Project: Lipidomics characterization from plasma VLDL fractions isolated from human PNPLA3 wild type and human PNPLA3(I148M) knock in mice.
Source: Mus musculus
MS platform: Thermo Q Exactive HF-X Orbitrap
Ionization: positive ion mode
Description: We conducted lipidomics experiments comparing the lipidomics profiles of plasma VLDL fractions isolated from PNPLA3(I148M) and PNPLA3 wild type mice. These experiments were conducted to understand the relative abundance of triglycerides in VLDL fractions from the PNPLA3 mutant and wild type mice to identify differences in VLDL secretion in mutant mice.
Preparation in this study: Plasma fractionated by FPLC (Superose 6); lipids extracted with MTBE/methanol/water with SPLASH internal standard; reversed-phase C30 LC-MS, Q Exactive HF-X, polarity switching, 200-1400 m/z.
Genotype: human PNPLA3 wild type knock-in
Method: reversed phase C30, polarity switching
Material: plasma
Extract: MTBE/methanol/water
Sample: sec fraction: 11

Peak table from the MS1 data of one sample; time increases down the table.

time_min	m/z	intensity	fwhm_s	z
22.72	409.3717	1.8e5	15	-
22.72	969.8881	1.8e5	10	-
22.72	278.1602	1.7e5	46	-
22.72	266.2227	1.7e5	19	-
22.72	294.2278	1.5e5	15	-
22.72	207.1493	1.5e5	11	-
22.72	287.2218	1.4e5	5	-
22.72	216.1595	1.4e5	19	-
22.74	271.2267	4.7e5	28	-
22.74	279.0933	3.6e5	35	-
22.74	717.7252	3.5e5	3	-
22.74	205.1951	3.4e5	5	-
22.74	219.0862	3.4e5	16	-
22.74	549.5380	3.0e5	48	-
22.74	313.2882	2.8e5	6	-
22.74	432.2383	2.7e5	221	-
22.74	494.4773	2.6e5	25	-
22.74	593.5688	2.5e5	42	-
22.74	384.3472	2.5e5	56	-
22.74	291.2539	2.5e5	52	-
22.74	321.2644	2.4e5	68	-
22.74	279.1582	2.2e5	28	-
22.74	1013.9961	2.1e5	23	-
22.74	371.1018	2.0e5	15	-
22.74	917.8721	2.0e5	8	-
22.74	535.5026	1.9e5	17	-
22.74	267.2066	1.7e5	6	-
22.74	327.0082	1.7e5	9	-
22.74	212.1952	1.6e5	14	-
22.74	750.7527	1.6e5	7	-
22.75	229.1950	4.2e5	4	-
22.75	201.1639	4.1e5	5	-
22.75	679.6349	3.8e5	24	-
22.75	995.9871	3.8e5	4	-
22.75	509.4749	3.8e5	14	-
22.75	658.6517	3.7e5	4	-
22.75	224.9630	3.7e5	10	-
22.75	371.3155	3.4e5	6	-
22.75	261.2577	3.4e5	4	-
22.75	665.5991	3.3e5	24	-
